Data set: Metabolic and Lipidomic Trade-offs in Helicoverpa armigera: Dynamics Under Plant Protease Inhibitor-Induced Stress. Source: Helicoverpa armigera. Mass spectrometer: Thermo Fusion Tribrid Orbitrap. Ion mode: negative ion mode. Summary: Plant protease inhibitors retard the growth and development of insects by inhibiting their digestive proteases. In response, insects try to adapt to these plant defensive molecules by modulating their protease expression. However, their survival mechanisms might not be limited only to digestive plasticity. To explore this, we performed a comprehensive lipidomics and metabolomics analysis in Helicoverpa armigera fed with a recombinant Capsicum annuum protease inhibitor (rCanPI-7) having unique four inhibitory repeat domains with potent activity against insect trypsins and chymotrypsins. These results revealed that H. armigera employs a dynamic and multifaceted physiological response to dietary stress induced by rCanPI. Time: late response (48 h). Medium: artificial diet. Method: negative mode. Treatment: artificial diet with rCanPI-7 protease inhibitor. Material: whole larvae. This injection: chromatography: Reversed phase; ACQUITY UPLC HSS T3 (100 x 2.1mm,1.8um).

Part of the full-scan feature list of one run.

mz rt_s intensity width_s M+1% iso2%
540.821 5 1.3e5 9 - -
394.891 7 3.7e5 21 - -
326.903 7 1.6e5 19 - -
452.923 26 1.9e5 22 - -
588.898 27 1.2e5 19 - -
520.910 28 1.5e5 19 10 -
359.099 33 4.7e6 6 - -
421.996 33 7.7e5 5 - -
307.068 33 4.1e5 6 - -
553.155 33 1.7e5 7 - -
337.078 33 1.2e5 6 - -
277.057 33 1.1e5 8 - -
441.006 35 5.2e6 7 15 -
376.089 35 1.4e6 7 - -
391.102 35 1.1e6 7 15 32
370.975 35 7.4e5 7 - -
330.060 35 7.4e5 7 - -
377.086 35 6.4e5 7 - -
347.997 35 5.1e5 7 - -
279.040 35 4.4e5 7 - -
256.060 35 3.4e5 7 - -
511.124 35 2.8e5 7 - -
563.184 35 2.5e5 9 22 -
360.714 35 2.5e5 7 - -
332.057 35 2.4e5 7 - -
355.126 35 2.4e5 8 - -
306.969 35 2.1e5 7 - -
379.083 35 2.1e5 7 - -
362.714 35 2.0e5 8 - -
341.110 35 1.9e5 10 - -
260.078 35 1.9e5 8 - -
325.057 35 1.9e5 7 - -
549.169 35 1.6e5 9 20 -
269.055 35 1.4e5 7 - -
392.084 35 1.3e5 5 - -
365.065 35 1.2e5 7 - -
302.089 35 1.2e5 8 - -
608.307 35 1.2e5 8 - -
427.087 36 1.8e7 7 18 3
349.071 36 1.4e7 7 16 32
401.131 36 2.2e6 8 15 -
431.120 36 1.0e6 7 18 -
387.115 36 1.0e6 8 14 3
443.081 36 9.2e5 7 - -
294.084 36 7.5e5 10 10 -
438.201 36 7.2e5 8 21 -
521.153 36 6.1e5 10 20 5
417.105 36 5.6e5 7 - -
302.102 36 5.2e5 9 12 5
267.074 36 4.4e5 9 11 -
357.057 36 4.3e5 7 - -
334.076 36 3.5e5 7 - -
293.050 36 3.1e5 7 - -
499.135 36 2.5e5 7 - -
254.000 36 2.5e5 7 - -
268.104 36 2.4e5 10 - -
449.131 36 2.3e5 18 - -
475.147 36 2.1e5 9 22 -
551.285 36 1.6e5 9 23 -
332.098 36 1.6e5 5 - -
397.210 36 1.5e5 10 23 -
501.195 36 1.4e5 7 38 -
341.147 36 1.4e5 10 - -
277.120 36 1.4e5 11 21 -
491.142 36 1.4e5 9 - -
512.270 36 1.4e5 15 26 -
365.136 36 1.3e5 9 - -
234.062 36 1.3e5 10 - -
284.126 36 1.2e5 9 - -
299.078 36 1.2e5 9 - -
393.060 36 1.2e5 8 - -
408.077 36 1.1e5 7 - -
305.088 36 1.1e5 10 - -
447.115 36 1.1e5 9 - -
329.089 38 2.9e6 11 15 2
459.163 38 1.9e6 9 23 47
264.029 38 7.4e5 9 10 -
442.137 38 6.8e5 7 20 -
485.093 38 2.9e5 7 - -
308.076 38 2.8e5 7 - -
461.132 38 2.5e5 9 20 78
471.077 38 1.9e5 7 - -
266.089 38 1.9e5 9 - -
243.063 38 1.8e5 9 - -
325.126 38 1.7e5 7 - -
413.050 38 1.7e5 7 - -
478.140 38 1.6e5 9 29 -
364.092 38 1.6e5 5 - -
289.068 38 1.6e5 11 - -
318.118 38 1.4e5 7 - -
506.189 38 1.3e5 7 - -
298.115 38 1.3e5 5 - -
359.113 38 1.3e5 15 - -
262.094 38 1.1e5 9 - -
359.100 40 5.5e7 11 16 3
432.152 40 2.9e6 7 22 3
418.137 40 1.2e6 9 17 -
443.061 40 8.4e5 9 17 -
313.094 40 8.3e5 9 14 -
444.189 40 6.2e5 5 - -
527.023 40 2.9e5 7 - -
508.184 40 2.6e5 7 - -
296.883 40 2.6e5 7 - -
229.024 40 2.3e5 7 - -
444.152 40 2.3e5 9 22 -
428.157 40 2.1e5 5 - -
385.141 40 2.1e5 9 24 -
312.985 40 2.0e5 7 - -
299.045 40 1.9e5 7 - -
447.152 40 1.7e5 11 - -
396.947 40 1.7e5 7 - -
310.115 40 1.4e5 11 - -
380.844 40 1.3e5 5 64 -
347.990 40 1.1e5 7 - -
403.126 42 7.1e6 9 19 3
436.126 42 4.3e5 9 20 -
433.136 42 3.4e5 13 18 -
482.168 42 1.6e5 9 25 -
284.115 42 1.5e5 7 - -
439.235 44 4.9e5 9 24 -
393.178 44 4.6e5 11 19 -
343.213 44 4.5e5 14 18 -
463.196 44 3.8e5 11 25 -
481.137 44 2.6e5 9 24 -
419.121 44 2.0e5 16 17 -
431.157 44 1.9e5 7 - -
598.248 44 1.9e5 11 28 -
331.192 44 1.7e5 9 22 -
537.293 44 1.4e5 11 - -
395.209 45 4.3e6 11 23 3
514.286 45 3.1e6 11 30 5
468.164 45 8.2e5 13 23 -
517.246 45 3.8e5 7 27 -
445.173 45 2.3e5 7 21 -
377.183 45 2.1e5 9 16 -
477.116 45 2.0e5 11 24 -
491.288 45 1.8e5 11 25 -
385.180 45 1.7e5 11 23 33
335.078 45 1.6e5 13 - -
391.190 45 1.4e5 13 19 -
301.073 47 6.6e6 9 18 1
273.171 47 6.6e5 11 14 -
439.282 47 4.9e5 14 29 -
504.273 47 2.1e5 9 29 -
651.284 47 1.9e5 7 42 -
271.156 47 1.6e5 14 14 -
418.282 47 1.2e5 13 24 -
462.288 47 1.2e5 11 31 -
485.241 47 1.1e5 11 23 15
393.206 49 4.8e5 11 21 -
403.271 49 3.7e5 11 24 -
508.270 49 2.8e5 11 26 -
347.245 49 1.9e5 11 19 -
612.317 49 1.8e5 9 32 -
987.521 49 1.1e5 11 56 18
413.196 51 2.4e5 11 23 -
301.202 51 1.8e5 14 22 -
329.234 53 1.4e7 13 20 2
441.298 53 2.0e6 13 26 3
345.229 53 5.3e5 16 21 -
325.203 53 4.1e5 16 15 -
594.307 53 1.4e5 13 29 -
484.304 53 1.1e5 11 23 -
447.135 53 1.1e5 11 23 -
464.303 55 3.0e6 9 29 5
331.248 55 2.1e6 11 19 1
327.219 55 1.7e6 16 16 8
498.291 55 1.5e6 11 30 4
255.161 55 5.2e5 13 14 -
659.476 55 2.5e5 11 38 -
397.221 55 1.5e5 16 20 -
473.277 55 1.2e5 11 25 -
307.192 55 1.2e5 25 19 -
399.287 56 2.5e5 9 22 -
449.255 56 1.2e5 13 24 -
395.255 56 1.1e5 13 24 -
257.176 58 1.4e6 13 15 -
475.292 58 9.6e5 11 26 4
283.062 58 2.3e5 9 18 -
375.195 58 1.6e5 13 21 -
400.271 58 1.1e5 14 20 -
452.302 60 1.4e5 9 29 -
580.327 62 8.6e5 13 30 6
578.311 62 6.6e5 13 30 -
309.208 62 5.8e5 37 19 -
492.274 62 5.1e5 13 25 4
596.322 62 5.0e5 13 29 5
443.313 62 4.4e5 11 23 4
490.258 62 3.8e5 14 24 -
421.272 62 3.6e5 20 25 -
377.210 63 5.9e5 13 18 -
534.228 63 3.1e5 11 35 4
471.062 63 2.6e5 11 24 63
431.265 63 2.4e5 20 25 4
420.251 63 2.1e5 11 23 -
283.192 63 1.7e5 20 16 -
467.266 63 1.1e5 11 26 -
425.302 65 8.4e5 21 25 3
393.229 65 2.3e5 9 23 -
550.314 65 2.2e5 9 28 5
